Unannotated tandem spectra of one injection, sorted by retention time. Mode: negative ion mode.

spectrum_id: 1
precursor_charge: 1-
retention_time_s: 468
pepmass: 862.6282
mz: [60.9181, 62.0342, 184.8341, 213.0142, 347.0102, 487.2802, 515.3862, 702.3965, 705.8914]
I: [926, 352, 407, 999, 398, 404, 409, 486, 431]

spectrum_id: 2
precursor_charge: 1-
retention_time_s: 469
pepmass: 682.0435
mz: [87.9175, 92.9950, 143.0109, 213.0140, 218.1763, 218.2018, 425.0204, 453.0335, 546.0582, 650.0570, 682.0446]
I: [31, 49, 169, 369, 84, 126, 40, 999, 40, 93, 486]

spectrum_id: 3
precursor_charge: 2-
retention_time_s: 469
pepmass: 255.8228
mz: [112.9848, 201.8347, 215.9688, 217.8499, 219.8456, 255.8233]
I: [13, 21, 25, 17, 999, 18]

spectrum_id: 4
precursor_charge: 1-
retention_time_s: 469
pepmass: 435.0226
mz: [60.9216, 72.8901, 233.0058, 256.9347, 307.0010, 327.0081, 347.0137, 367.0120, 374.9891, 395.0034, 403.8038, 415.0135, 435.0236]
I: [7, 5, 7, 6, 7, 24, 24, 6, 11, 7, 5, 25, 999]

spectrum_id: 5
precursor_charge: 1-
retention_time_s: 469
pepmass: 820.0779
mz: [106.0856, 119.9379, 122.0508, 123.9896, 142.8200, 284.7299, 820.0697]
I: [210, 219, 297, 201, 214, 266, 999]

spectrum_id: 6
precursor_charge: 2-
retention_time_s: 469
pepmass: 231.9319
mz: [84.9378, 99.9249, 100.9327, 115.9199, 116.9277, 127.8695, 129.9354, 142.9438, 143.9514, 144.9232, 159.8599, 175.9416, 186.9340, 187.9420]
I: [202, 983, 405, 646, 435, 806, 361, 374, 469, 238, 226, 999, 443, 679]

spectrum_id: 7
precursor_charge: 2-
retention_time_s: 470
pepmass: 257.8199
mz: [203.8315, 219.8456, 221.8426, 257.8196]
I: [21, 489, 999, 27]

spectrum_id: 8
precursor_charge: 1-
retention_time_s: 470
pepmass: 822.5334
mz: [64.0512, 162.8540, 189.2239, 215.9973, 277.2181, 277.2505, 386.3827, 416.7327, 581.5381, 740.8842, 771.8549]
I: [36, 37, 42, 376, 999, 79, 40, 47, 48, 48, 37]

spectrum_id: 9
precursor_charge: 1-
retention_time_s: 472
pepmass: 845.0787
mz: [60.9215, 60.9244, 120.8582, 222.0054, 251.7196, 338.8152, 701.5319]
I: [896, 999, 513, 593, 527, 654, 822]

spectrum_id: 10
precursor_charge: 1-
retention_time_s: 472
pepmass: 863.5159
mz: [60.9207, 213.0145, 334.6869, 435.0250, 701.9135, 739.9924]
I: [851, 999, 381, 377, 472, 307]

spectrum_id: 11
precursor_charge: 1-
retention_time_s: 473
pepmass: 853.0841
mz: [219.0226, 219.0469, 301.7002, 591.1673, 853.0865]
I: [588, 659, 344, 288, 999]

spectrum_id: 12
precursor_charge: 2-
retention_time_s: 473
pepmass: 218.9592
mz: [60.9220, 129.8662, 154.9919, 160.8416, 170.9869, 174.9897, 175.0371, 178.9922, 184.8765, 198.9820, 199.0007, 201.8351, 201.8790, 202.8871]
I: [111, 153, 120, 999, 220, 599, 141, 208, 126, 211, 339, 284, 126, 133]

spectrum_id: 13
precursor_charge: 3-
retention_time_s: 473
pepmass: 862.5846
mz: [702.5311]
I: [999]

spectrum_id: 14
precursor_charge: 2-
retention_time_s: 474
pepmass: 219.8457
mz: [129.8668, 143.8981, 159.8943, 160.8417, 161.8564, 184.8763, 201.8353, 201.8801, 202.8869, 219.8456, 237.8565]
I: [14, 6, 9, 104, 6, 13, 12, 9, 15, 999, 5]

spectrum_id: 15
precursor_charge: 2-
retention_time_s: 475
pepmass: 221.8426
mz: [154.9919, 161.8936, 162.8387, 176.8363, 184.8750, 186.8730, 201.8793, 202.8872, 203.8324, 203.8764, 204.8838, 215.8888, 215.9153, 221.8426]
I: [9, 6, 134, 18, 6, 9, 6, 8, 24, 8, 10, 21, 11, 999]

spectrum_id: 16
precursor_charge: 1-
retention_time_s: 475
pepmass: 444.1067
mz: [51.9472, 64.9145, 86.9190, 160.8418, 162.8387, 196.8856, 219.0329, 409.1348, 444.1068]
I: [14, 14, 14, 999, 54, 19, 74, 29, 395]

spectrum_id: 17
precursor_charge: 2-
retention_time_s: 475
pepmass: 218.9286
mz: [129.8665, 154.9915, 158.8921, 160.8416, 170.9871, 174.9895, 175.0373, 178.9930, 184.8771, 190.9928, 198.9817, 198.9996, 201.8348, 201.8802]
I: [128, 106, 112, 999, 221, 660, 127, 267, 112, 126, 275, 358, 277, 139]

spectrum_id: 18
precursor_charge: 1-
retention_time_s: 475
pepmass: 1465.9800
mz: [144.9247, 301.7093, 697.2855, 708.8799, 709.0110, 1305.9751]
I: [355, 999, 394, 698, 688, 395]

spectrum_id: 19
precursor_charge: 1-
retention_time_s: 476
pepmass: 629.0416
mz: [162.8394, 246.8114, 257.8708, 270.0107, 521.0146, 609.0354, 629.0392]
I: [18, 19, 15, 16, 18, 35, 999]

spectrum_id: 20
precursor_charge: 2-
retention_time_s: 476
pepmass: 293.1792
mz: [60.5688, 86.1891, 92.3739, 92.9945, 96.9592, 103.9193, 193.1592, 218.3888, 219.1344, 233.0038, 244.9843, 252.9886, 272.9973, 293.1799]
I: [19, 11, 11, 12, 513, 12, 14, 13, 57, 12, 22, 54, 71, 999]

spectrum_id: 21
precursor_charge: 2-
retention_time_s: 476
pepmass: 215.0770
mz: [116.9952, 125.8726, 126.8803, 128.9954, 153.1280, 157.8626, 159.0424, 166.9921, 170.8711, 182.8584, 194.9875, 195.0075, 197.1184, 219.1438]
I: [35, 999, 78, 63, 43, 280, 45, 129, 49, 153, 215, 53, 34, 78]

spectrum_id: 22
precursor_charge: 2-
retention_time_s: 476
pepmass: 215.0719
mz: [116.9953, 125.8725, 126.8804, 128.9952, 153.1280, 157.8624, 159.0424, 166.9925, 170.8701, 182.8595, 194.9873, 195.0072, 215.0695, 219.1255]
I: [35, 999, 63, 73, 38, 242, 66, 148, 43, 167, 260, 57, 57, 75]

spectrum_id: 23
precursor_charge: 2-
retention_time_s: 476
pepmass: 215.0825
mz: [116.9947, 122.8938, 125.8725, 126.8806, 128.9953, 157.8627, 159.0429, 166.9922, 170.8710, 182.8600, 194.9876, 195.0074, 197.1188, 219.1315]
I: [41, 50, 999, 63, 59, 296, 64, 146, 47, 174, 219, 57, 42, 57]

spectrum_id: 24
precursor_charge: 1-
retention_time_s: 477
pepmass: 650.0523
mz: [56.9438, 213.0138, 215.2006, 215.2263, 301.7037, 367.0195, 387.0268, 435.0246, 436.0237, 580.2623, 650.0511]
I: [26, 168, 338, 122, 66, 35, 36, 152, 69, 31, 999]

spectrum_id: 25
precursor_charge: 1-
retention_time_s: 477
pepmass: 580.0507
mz: [60.9232, 367.0357, 491.0506, 559.0369, 560.0450, 580.0503]
I: [17, 89, 14, 12, 21, 999]

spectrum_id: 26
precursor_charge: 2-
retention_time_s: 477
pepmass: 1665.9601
mz: [136.5863, 173.5257, 559.2609, 702.5235, 836.1617, 1383.6165]
I: [455, 446, 577, 999, 491, 734]

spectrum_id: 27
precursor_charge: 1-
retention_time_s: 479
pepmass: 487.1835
mz: [73.0398, 85.0397, 162.8392, 173.0580, 203.7774, 215.7945, 259.1069, 301.1153, 324.3060, 373.6641, 487.1839]
I: [744, 79, 26, 78, 27, 262, 999, 51, 27, 31, 661]

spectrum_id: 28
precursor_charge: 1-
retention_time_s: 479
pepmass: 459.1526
mz: [160.8414, 181.9346, 191.1078, 213.0546, 219.1113, 219.1376, 222.8504, 240.1989, 244.9626, 245.0911, 398.9974, 402.0279, 438.9931, 459.1522]
I: [24, 13, 16, 15, 36, 23, 17, 15, 12, 999, 19, 14, 14, 250]

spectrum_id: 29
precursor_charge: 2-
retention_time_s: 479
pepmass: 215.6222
mz: [60.7757, 116.9950, 122.8937, 125.8725, 126.8805, 128.9952, 157.8627, 159.0414, 166.9922, 170.8703, 182.8597, 194.9872, 195.0059, 197.1179]
I: [27, 18, 20, 999, 72, 27, 296, 20, 59, 36, 39, 100, 28, 22]

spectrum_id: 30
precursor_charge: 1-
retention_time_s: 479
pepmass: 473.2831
mz: [65.0056, 191.9600, 205.1593, 219.1099, 219.1350, 238.1480, 265.8310, 327.1205, 393.0005, 432.9956, 452.9767, 473.2837]
I: [21, 17, 34, 36, 34, 18, 20, 16, 21, 17, 19, 999]

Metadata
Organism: Danio rerio
Acquired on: Thermo Q Exactive HF-X Orbitrap
Genotype: tango2 mutant
Method: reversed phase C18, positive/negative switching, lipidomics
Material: muscle
Time: 4 weeks
This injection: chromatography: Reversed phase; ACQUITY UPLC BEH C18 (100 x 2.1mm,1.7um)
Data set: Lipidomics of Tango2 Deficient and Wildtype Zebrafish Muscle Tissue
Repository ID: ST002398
